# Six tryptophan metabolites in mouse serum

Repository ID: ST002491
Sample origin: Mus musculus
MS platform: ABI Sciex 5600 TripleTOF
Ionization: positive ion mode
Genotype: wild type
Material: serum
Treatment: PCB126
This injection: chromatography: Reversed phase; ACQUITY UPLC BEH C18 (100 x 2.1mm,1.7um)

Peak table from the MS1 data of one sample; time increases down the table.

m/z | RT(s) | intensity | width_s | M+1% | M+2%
441.2102 | 748 | 5.1e3 | 17 | - | -
436.2546 | 748 | 2.5e3 | 40 | - | -
485.2354 | 748 | 2.1e3 | 19 | - | -
480.2803 | 748 | 2.0e3 | 29 | - | -
213.1098 | 748 | 1.9e3 | 152 | - | -
578.4180 | 753 | 2.1e3 | 43 | - | -
395.2043 | 756 | 6.7e3 | 14 | - | -
355.2113 | 756 | 3.2e3 | 10 | - | -
373.2221 | 756 | 2.9e3 | 10 | 40 | -
417.2486 | 763 | 1.4e4 | 7 | 28 | -
434.2759 | 763 | 3.7e3 | 7 | - | -
370.2954 | 765 | 5.4e3 | 10 | - | -
367.2095 | 765 | 4.3e3 | 10 | - | -
345.2276 | 765 | 3.1e3 | 7 | - | -
437.1938 | 770 | 2.3e4 | 7 | 27 | -
460.2692 | 770 | 3.6e3 | 7 | - | -
241.1801 | 770 | 3.1e3 | 12 | 16 | -
339.2152 | 772 | 5.5e3 | 12 | - | -
378.2406 | 775 | 1.7e4 | 7 | 20 | -
350.2546 | 775 | 4.1e3 | 10 | - | -
431.2638 | 777 | 2.1e4 | 7 | 27 | -
453.2453 | 777 | 1.9e4 | 7 | - | -
413.2537 | 777 | 1.0e4 | 7 | - | -
241.1412 | 777 | 3.1e3 | 10 | - | -
584.3342 | 777 | 2.2e3 | 14 | 39 | -
408.3091 | 782 | 3.7e4 | 14 | 26 | 4
431.3854 | 782 | 3.1e3 | 21 | 30 | -
362.3038 | 782 | 2.2e3 | 19 | 31 | -
406.2925 | 782 | 2.0e3 | 17 | 36 | -
226.1803 | 784 | 6.6e3 | 21 | 17 | -
228.1958 | 784 | 5.2e3 | 26 | 19 | -
415.2119 | 786 | 1.6e5 | 7 | 27 | 5
438.1973 | 786 | 1.0e5 | 7 | 6 | -
432.2386 | 786 | 4.6e4 | 7 | - | -
302.3052 | 786 | 3.9e3 | 12 | - | -
822.5153 | 786 | 3.2e3 | 12 | - | -
437.1942 | 789 | 1.3e5 | 10 | - | -
460.2701 | 789 | 2.1e4 | 10 | 31 | -
453.1673 | 789 | 8.4e3 | 10 | - | -
588.3646 | 789 | 2.8e3 | 10 | - | -
445.2806 | 791 | 2.7e4 | 10 | - | -
195.1019 | 791 | 4.0e3 | 12 | - | -
167.0702 | 791 | 2.3e3 | 10 | - | -
516.3076 | 794 | 3.0e3 | 7 | - | -
492.3093 | 798 | 4.5e3 | 10 | 28 | 22
536.3338 | 798 | 2.1e3 | 10 | 41 | -
337.1054 | 801 | 1.1e4 | 10 | - | -
337.2354 | 801 | 3.7e3 | 21 | 22 | -
331.2641 | 801 | 3.4e3 | 17 | - | -
452.3146 | 801 | 2.8e3 | 12 | - | -
496.3404 | 803 | 2.6e3 | 38 | - | -
487.2975 | 803 | 2.5e3 | 57 | - | -
249.1852 | 803 | 1.9e3 | 7 | - | -
400.3428 | 806 | 8.6e4 | 10 | - | -
380.2570 | 806 | 7.9e4 | 10 | 21 | -
307.2639 | 806 | 1.4e4 | 17 | 23 | -
402.2387 | 806 | 4.6e3 | 7 | - | -
362.2462 | 806 | 3.2e3 | 7 | 28 | -
264.2695 | 806 | 2.7e3 | 7 | - | -
325.3586 | 808 | 1.5e4 | 14 | - | -
500.2782 | 810 | 1.5e5 | 10 | 27 | -
468.3096 | 810 | 1.5e5 | 7 | - | -
469.3129 | 810 | 8.9e4 | 14 | - | -
490.2916 | 810 | 2.1e4 | 12 | 27 | -
476.2785 | 810 | 1.6e4 | 12 | 31 | -
522.2598 | 810 | 1.2e4 | 10 | 30 | -
290.6403 | 810 | 5.6e3 | 10 | - | -
542.3241 | 813 | 5.6e5 | 7 | 36 | 6
564.3072 | 813 | 9.7e4 | 7 | 32 | -
566.3214 | 813 | 2.6e4 | 10 | 32 | -
524.2776 | 813 | 7.5e3 | 10 | - | -
299.6266 | 813 | 4.7e3 | 10 | - | -
588.3077 | 813 | 4.4e3 | 10 | - | -
525.2874 | 813 | 2.4e3 | 7 | - | -
598.2456 | 813 | 2.3e3 | 10 | - | -
580.2815 | 813 | 2.3e3 | 10 | - | -
518.3244 | 815 | 1.5e5 | 12 | 30 | -
540.3064 | 815 | 3.9e4 | 10 | 32 | -
382.2715 | 815 | 3.0e4 | 10 | - | -
530.3231 | 815 | 5.6e3 | 12 | - | -
546.3569 | 815 | 1.9e3 | 14 | 72 | -
513.3383 | 820 | 1.6e4 | 10 | - | -
452.2774 | 820 | 1.5e4 | 7 | - | -
534.3170 | 820 | 1.4e4 | 7 | - | -
494.3239 | 822 | 8.9e5 | 10 | 25 | 5
516.3064 | 822 | 1.3e5 | 10 | 28 | -
522.2862 | 822 | 8.1e3 | 12 | - | -
275.6264 | 822 | 7.2e3 | 10 | - | -
266.6393 | 822 | 6.5e3 | 12 | - | -
276.6241 | 822 | 2.9e3 | 10 | - | -
584.2920 | 822 | 2.6e3 | 12 | - | -
334.3104 | 822 | 2.2e3 | 12 | - | -
617.4407 | 822 | 2.0e3 | 17 | - | -
578.2769 | 822 | 2.0e3 | 17 | - | -
385.2736 | 825 | 5.7e3 | 12 | - | -
740.4359 | 825 | 3.7e3 | 17 | - | -
498.3358 | 825 | 2.4e3 | 12 | - | -
546.2794 | 825 | 2.2e3 | 10 | - | -
357.2790 | 827 | 4.8e3 | 10 | - | -
337.2745 | 827 | 3.6e3 | 12 | - | -
361.2739 | 827 | 2.6e3 | 7 | - | -
548.2756 | 829 | 4.3e4 | 12 | 31 | -
582.2153 | 829 | 6.0e3 | 12 | - | -
527.2260 | 829 | 2.1e3 | 17 | - | -
282.6232 | 829 | 2.0e3 | 14 | - | -
624.2668 | 829 | 2.0e3 | 17 | - | -
568.3397 | 832 | 4.1e6 | 10 | 32 | 6
526.2938 | 832 | 6.9e5 | 7 | 33 | 6
590.3232 | 832 | 2.1e5 | 10 | 37 | 9
312.6335 | 832 | 1.3e4 | 7 | - | -
303.6472 | 832 | 9.9e3 | 7 | 40 | -
558.2981 | 832 | 6.3e3 | 17 | - | -
502.2932 | 834 | 3.6e5 | 7 | 30 | 10
482.3245 | 834 | 1.7e5 | 7 | 24 | 6
566.3221 | 834 | 6.5e4 | 7 | 33 | -
524.2743 | 834 | 2.3e4 | 14 | - | -
538.4242 | 834 | 5.9e3 | 14 | - | -
291.6477 | 834 | 5.0e3 | 12 | - | -
510.3586 | 834 | 2.0e3 | 24 | - | -
544.3406 | 836 | 1.1e6 | 7 | - | -
545.3440 | 836 | 8.4e5 | 7 | 8 | -
478.2935 | 836 | 2.2e5 | 10 | 30 | 6
560.3008 | 836 | 1.0e4 | 12 | 53 | -
820.4678 | 836 | 7.7e3 | 14 | 68 | -
531.8285 | 836 | 5.9e3 | 14 | - | -
412.2080 | 836 | 5.7e3 | 24 | - | -
469.2392 | 836 | 2.6e3 | 12 | - | -
520.3395 | 839 | 4.9e6 | 10 | 34 | 6
542.3232 | 839 | 2.6e5 | 10 | 29 | -
518.6902 | 839 | 3.6e4 | 10 | - | -
623.4409 | 839 | 3.0e4 | 10 | 25 | -
807.9696 | 839 | 2.7e4 | 19 | - | -
548.3004 | 839 | 2.4e4 | 7 | 60 | -
539.3140 | 839 | 1.7e4 | 12 | 53 | -
798.9816 | 839 | 1.6e4 | 12 | - | -
997.6297 | 839 | 1.0e4 | 12 | - | -
288.6338 | 839 | 9.9e3 | 12 | - | -
279.6481 | 839 | 9.0e3 | 19 | 38 | -
801.9888 | 839 | 6.4e3 | 12 | - | -
605.4311 | 839 | 5.9e3 | 17 | - | -
546.8010 | 839 | 4.9e3 | 17 | - | -
468.2352 | 839 | 4.5e3 | 14 | - | -
547.8043 | 839 | 3.8e3 | 19 | - | -
272.1586 | 839 | 2.5e3 | 17 | - | -
808.9611 | 841 | 6.1e3 | 21 | - | -
289.6327 | 841 | 6.0e3 | 10 | 31 | -
542.3895 | 841 | 2.4e3 | 12 | - | -
554.2882 | 844 | 7.6e3 | 12 | - | -
562.3518 | 844 | 7.4e3 | 12 | - | -
226.1805 | 844 | 6.0e3 | 10 | - | -
550.2942 | 844 | 5.6e3 | 17 | - | -
524.3706 | 844 | 4.3e3 | 14 | - | -
604.4364 | 844 | 4.1e3 | 14 | - | -
525.3761 | 844 | 3.7e3 | 14 | - | -
570.3558 | 846 | 3.0e5 | 10 | 32 | 7
592.3379 | 846 | 5.5e4 | 10 | - | -
528.3093 | 846 | 5.2e4 | 7 | 37 | 27
408.3090 | 846 | 2.7e4 | 7 | - | -
228.1958 | 846 | 1.3e4 | 12 | - | -
244.1907 | 846 | 7.9e3 | 7 | 14 | -
636.3871 | 846 | 3.7e3 | 33 | - | -
281.2479 | 846 | 3.1e3 | 14 | - | -
558.4031 | 846 | 2.4e3 | 24 | - | -
508.3404 | 848 | 6.6e4 | 10 | 30 | 6
454.2937 | 848 | 3.2e4 | 12 | 25 | -
496.3398 | 851 | 2.7e6 | 10 | 27 | 5
518.3225 | 851 | 2.0e5 | 10 | 29 | -
599.4396 | 851 | 1.3e4 | 7 | - | -
267.6477 | 851 | 9.8e3 | 7 | - | -
478.3295 | 851 | 8.2e3 | 12 | - | -
276.6338 | 851 | 7.3e3 | 7 | - | -
765.9916 | 851 | 6.1e3 | 12 | - | -
297.1461 | 851 | 5.9e3 | 7 | - | -
240.0992 | 851 | 4.2e3 | 12 | - | -
313.1655 | 851 | 3.4e3 | 7 | - | -
598.2655 | 851 | 3.2e3 | 14 | - | -
480.3431 | 853 | 4.1e3 | 10 | - | -
535.2932 | 853 | 2.6e3 | 17 | - | -
365.1358 | 855 | 4.5e3 | 10 | - | -
580.3617 | 855 | 4.3e3 | 14 | - | -
678.4666 | 855 | 3.1e3 | 14 | - | -
581.3617 | 855 | 2.7e3 | 29 | - | -
700.4612 | 855 | 2.4e3 | 17 | - | -
546.3548 | 858 | 1.3e6 | 10 | 35 | 5
568.3376 | 858 | 1.5e5 | 10 | 32 | -
504.3085 | 858 | 4.4e4 | 10 | 33 | -
701.5609 | 858 | 4.0e3 | 19 | 67 | -
650.4067 | 858 | 2.9e3 | 12 | - | -
391.2841 | 860 | 2.2e3 | 24 | - | -
454.2927 | 863 | 8.9e4 | 10 | 26 | -
496.3386 | 865 | 5.2e6 | 10 | 33 | 6
991.6716 | 865 | 3.1e6 | 7 | 68 | 14
518.3215 | 865 | 2.2e5 | 14 | 28 | -
771.9670 | 865 | 2.4e4 | 10 | - | -
478.3293 | 865 | 1.9e4 | 10 | - | -
599.4395 | 865 | 1.9e4 | 10 | 44 | -
515.3124 | 865 | 1.9e4 | 12 | - | -
507.3243 | 865 | 1.2e4 | 10 | - | -
527.3207 | 865 | 1.0e4 | 12 | - | -
276.6338 | 865 | 7.6e3 | 12 | - | -
522.7996 | 865 | 6.2e3 | 10 | - | -
522.3553 | 867 | 3.1e5 | 10 | 30 | 5
524.2993 | 867 | 3.4e4 | 14 | 45 | -
267.6473 | 867 | 1.0e4 | 12 | 29 | -
399.2506 | 867 | 1.0e4 | 10 | - | -
523.8027 | 867 | 7.5e3 | 10 | - | -
537.3073 | 867 | 7.4e3 | 14 | 48 | -
510.3201 | 867 | 5.7e3 | 12 | - | -
297.1462 | 867 | 5.6e3 | 14 | 36 | -
591.2645 | 867 | 3.4e3 | 14 | - | -
275.6332 | 867 | 3.0e3 | 12 | - | -
298.1445 | 867 | 2.5e3 | 24 | - | -
600.2623 | 867 | 2.2e3 | 10 | - | -
534.2960 | 870 | 3.4e3 | 29 | - | -
596.3676 | 872 | 9.9e3 | 12 | - | -
586.3102 | 872 | 5.7e3 | 14 | - | -
624.3847 | 872 | 4.2e3 | 19 | - | -
676.4176 | 872 | 3.6e3 | 36 | - | -
702.5698 | 872 | 3.3e3 | 19 | - | -
543.3242 | 872 | 2.7e3 | 12 | - | -
329.1906 | 872 | 2.3e3 | 12 | - | -
342.2774 | 872 | 1.9e3 | 12 | - | -
568.3373 | 874 | 8.1e3 | 12 | - | -
504.3082 | 874 | 3.3e3 | 10 | - | -
608.4250 | 874 | 2.4e3 | 14 | - | -
483.3547 | 874 | 1.9e3 | 19 | - | -
395.2195 | 877 | 1.4e4 | 21 | 29 | 51
257.2465 | 877 | 5.0e3 | 19 | 27 | -
594.3760 | 877 | 4.6e3 | 12 | - | -
354.1924 | 877 | 3.2e3 | 21 | - | -
606.3769 | 877 | 2.7e3 | 24 | - | -
544.3367 | 879 | 3.1e5 | 12 | 30 | -
480.3074 | 879 | 1.1e5 | 10 | 26 | 5
540.3656 | 879 | 2.0e4 | 14 | 26 | -
289.6400 | 879 | 1.2e4 | 14 | 46 | -
502.2899 | 879 | 5.7e3 | 10 | - | -
650.3987 | 879 | 2.8e3 | 14 | - | -
469.1854 | 879 | 2.6e3 | 10 | - | -
400.7858 | 879 | 2.0e3 | 10 | - | -
522.3533 | 882 | 4.0e6 | 10 | 41 | 6
550.3150 | 882 | 3.4e4 | 10 | 49 | -
625.4542 | 882 | 3.0e4 | 7 | 34 | -
520.7005 | 882 | 2.6e4 | 7 | - | -
280.6538 | 882 | 1.3e4 | 12 | 32 | -
289.6412 | 882 | 1.2e4 | 21 | 46 | -
802.5028 | 882 | 9.9e3 | 7 | - | -
549.3131 | 882 | 9.5e3 | 7 | - | -
533.3382 | 882 | 8.0e3 | 21 | 52 | -
794.5153 | 882 | 7.8e3 | 7 | - | -
542.3300 | 882 | 7.0e3 | 10 | - | -
560.3086 | 882 | 5.9e3 | 14 | - | -
272.6659 | 882 | 5.2e3 | 12 | 51 | -
548.8109 | 882 | 5.1e3 | 10 | - | -
290.6397 | 882 | 4.7e3 | 14 | 37 | -
288.6413 | 882 | 4.4e3 | 10 | - | -
554.3413 | 882 | 4.4e3 | 12 | - | -
561.3051 | 882 | 2.2e3 | 12 | - | -
562.3054 | 882 | 1.9e3 | 12 | - | -
480.3426 | 884 | 2.0e4 | 7 | - | -
572.3695 | 884 | 1.9e4 | 12 | - | -
438.2954 | 884 | 1.1e4 | 10 | 20 | -
612.3241 | 884 | 6.3e3 | 14 | - | -
530.3196 | 884 | 4.4e3 | 7 | - | -
502.3283 | 884 | 3.5e3 | 10 | - | -
934.5317 | 884 | 2.7e3 | 50 | - | -
271.2619 | 884 | 2.3e3 | 14 | - | -
339.1811 | 884 | 2.0e3 | 17 | - | -
482.3586 | 886 | 1.3e5 | 12 | 31 | -
504.3411 | 886 | 3.7e4 | 10 | 37 | 6
369.1966 | 886 | 2.5e3 | 21 | - | -
399.2127 | 886 | 2.2e3 | 17 | - | -
398.2184 | 886 | 2.1e3 | 19 | - | -
425.2940 | 886 | 2.1e3 | 19 | - | -
462.2971 | 886 | 2.0e3 | 17 | - | -
717.5523 | 891 | 4.7e3 | 26 | 39 | -
465.2832 | 891 | 1.9e3 | 10 | - | -
510.3545 | 893 | 8.1e4 | 14 | 28 | -
532.3363 | 893 | 2.2e4 | 14 | - | -
602.3406 | 893 | 1.9e3 | 10 | - | -
566.4162 | 896 | 2.4e3 | 14 | 36 | -
506.3226 | 898 | 5.6e3 | 12 | 37 | -
609.3393 | 898 | 5.4e3 | 10 | - | -
548.3693 | 901 | 1.6e5 | 10 | 30 | 6
570.3523 | 901 | 3.3e4 | 10 | 34 | -
464.3128 | 901 | 3.1e3 | 10 | 28 | -
468.3078 | 903 | 1.1e4 | 12 | 25 | -
598.3859 | 903 | 5.0e3 | 7 | 31 | -
283.6417 | 903 | 3.4e3 | 7 | - | -
620.3855 | 903 | 2.8e3 | 12 | - | -
536.3682 | 903 | 2.3e3 | 12 | - | -
538.3879 | 903 | 2.2e3 | 10 | - | -
510.3546 | 905 | 3.0e5 | 7 | 27 | 6
532.3361 | 905 | 6.4e4 | 7 | 32 | 6
508.3753 | 905 | 4.9e4 | 7 | 30 | -
530.3560 | 905 | 1.1e4 | 7 | 35 | -
274.6538 | 905 | 4.3e3 | 7 | - | -
594.3745 | 905 | 3.5e3 | 10 | 28 | -
122.0960 | 905 | 2.0e3 | 71 | - | -
590.3804 | 908 | 2.4e4 | 10 | 37 | -
333.2786 | 910 | 3.7e3 | 14 | - | -
284.2944 | 912 | 6.1e3 | 14 | 22 | -
527.3042 | 915 | 2.3e3 | 10 | - | -
570.2820 | 917 | 2.6e3 | 17 | 33 | -
536.3710 | 922 | 1.5e4 | 12 | 35 | 9
608.4646 | 922 | 1.2e4 | 31 | 40 | -
458.3468 | 922 | 2.5e3 | 12 | - | -
419.2762 | 922 | 2.3e3 | 12 | - | -
463.3034 | 922 | 2.1e3 | 12 | 36 | -
558.3530 | 924 | 3.9e3 | 12 | - | -
277.2163 | 927 | 6.3e3 | 14 | - | -
353.2687 | 927 | 4.5e3 | 7 | - | -
329.2703 | 927 | 3.5e3 | 31 | 14 | -
375.2507 | 927 | 3.3e3 | 17 | - | -
631.4502 | 927 | 2.0e3 | 19 | - | -
482.3241 | 931 | 2.7e4 | 10 | 31 | -
524.3710 | 934 | 1.1e6 | 10 | - | -
525.3743 | 934 | 6.4e5 | 10 | 9 | 2
546.3531 | 934 | 2.2e5 | 10 | 30 | 5
281.6630 | 934 | 8.7e3 | 10 | 30 | -
614.3395 | 934 | 8.7e3 | 12 | 26 | -
552.3307 | 934 | 7.9e3 | 7 | - | -
522.7093 | 934 | 5.4e3 | 10 | - | -
604.3118 | 934 | 4.0e3 | 14 | - | -
562.3253 | 934 | 3.5e3 | 10 | - | -
290.6489 | 934 | 2.8e3 | 12 | - | -
862.5475 | 934 | 2.0e3 | 10 | - | -
409.2826 | 934 | 2.0e3 | 17 | - | -
283.2636 | 936 | 1.0e5 | 14 | 21 | 4
265.2531 | 936 | 3.5e4 | 17 | 20 | -
675.5433 | 936 | 1.2e4 | 21 | 53 | 13
247.2426 | 936 | 4.6e3 | 17 | 23 | -
630.4460 | 936 | 3.7e3 | 31 | - | -
518.3218 | 936 | 3.4e3 | 17 | 44 | -
346.2602 | 936 | 3.2e3 | 17 | 33 | -
544.3389 | 936 | 2.6e3 | 17 | - | -
185.1532 | 936 | 2.5e3 | 10 | - | -
876.5280 | 936 | 2.3e3 | 17 | - | -
213.1842 | 936 | 2.2e3 | 12 | - | -
441.2871 | 936 | 2.1e3 | 10 | - | -
844.5438 | 936 | 2.1e3 | 24 | - | -
401.2884 | 936 | 2.1e3 | 17 | - | -
886.5386 | 936 | 2.0e3 | 21 | - | -
878.5397 | 936 | 1.9e3 | 50 | 50 | -
380.2096 | 939 | 1.6e4 | 17 | 29 | 46
677.4493 | 939 | 7.5e3 | 10 | - | -
339.1829 | 939 | 6.5e3 | 19 | 32 | 46
697.5254 | 939 | 6.0e3 | 21 | 50 | 13
397.3832 | 939 | 4.3e3 | 19 | 33 | -
618.4321 | 939 | 3.8e3 | 12 | 39 | -
378.2096 | 939 | 3.1e3 | 12 | - | -
321.2394 | 939 | 2.7e3 | 14 | 25 | -
622.4076 | 939 | 2.5e3 | 19 | - | -
327.2278 | 939 | 2.5e3 | 12 | - | -
523.3576 | 939 | 2.3e3 | 21 | - | -
426.3071 | 939 | 2.1e3 | 14 | - | -
321.2106 | 939 | 1.9e3 | 12 | - | -
384.2073 | 939 | 1.9e3 | 14 | - | -
684.4221 | 941 | 3.3e3 | 10 | - | -
672.4216 | 941 | 2.6e3 | 17 | - | -
650.4401 | 941 | 2.6e3 | 14 | 52 | -
662.4381 | 943 | 1.9e3 | 10 | 67 | -
716.4503 | 946 | 2.1e3 | 26 | - | -
423.2515 | 948 | 6.8e3 | 14 | - | -
424.3637 | 948 | 3.0e3 | 12 | 27 | -
429.3194 | 948 | 2.8e3 | 10 | 36 | -
425.2482 | 948 | 2.6e3 | 21 | 33 | -
285.2780 | 948 | 2.3e3 | 10 | - | -
468.3901 | 948 | 2.1e3 | 12 | 31 | -
385.2931 | 948 | 2.1e3 | 10 | 24 | -
550.3870 | 950 | 1.4e4 | 10 | - | -
594.4506 | 950 | 2.2e3 | 26 | 55 | -
504.3072 | 953 | 7.6e3 | 7 | - | -
482.3247 | 955 | 9.9e4 | 10 | 29 | -
294.1874 | 955 | 3.1e3 | 19 | - | -
524.3706 | 958 | 4.5e6 | 10 | 44 | 6
546.3535 | 958 | 2.3e5 | 14 | 32 | 5
552.3314 | 958 | 3.4e4 | 10 | 55 | -
814.0148 | 958 | 2.8e4 | 10 | 61 | 25
522.7109 | 958 | 2.8e4 | 10 | 28 | -
543.3450 | 958 | 2.3e4 | 10 | 44 | -
805.0271 | 958 | 1.6e4 | 10 | 76 | -
627.4717 | 958 | 1.6e4 | 10 | 46 | -
281.6638 | 958 | 1.4e4 | 14 | 29 | -
555.3531 | 958 | 1.2e4 | 12 | 58 | -
290.6496 | 958 | 1.1e4 | 14 | 42 | -
506.3611 | 958 | 1.1e4 | 10 | 37 | -
535.3565 | 958 | 9.9e3 | 10 | 83 | -
551.3316 | 958 | 8.1e3 | 10 | 65 | -
813.0130 | 958 | 7.8e3 | 10 | - | -
311.1626 | 958 | 6.8e3 | 14 | 46 | -
797.0387 | 958 | 6.5e3 | 10 | 95 | -
291.6486 | 958 | 6.0e3 | 19 | 40 | -
550.8293 | 958 | 5.1e3 | 10 | - | -
538.3509 | 958 | 3.9e3 | 10 | 31 | -
273.6736 | 958 | 3.2e3 | 10 | 53 | -
526.2898 | 958 | 2.1e3 | 19 | - | -
540.3642 | 958 | 2.1e3 | 10 | - | -
808.5363 | 960 | 7.6e3 | 10 | 49 | -
312.1614 | 960 | 4.7e3 | 12 | 32 | -
289.6500 | 960 | 3.2e3 | 12 | - | -
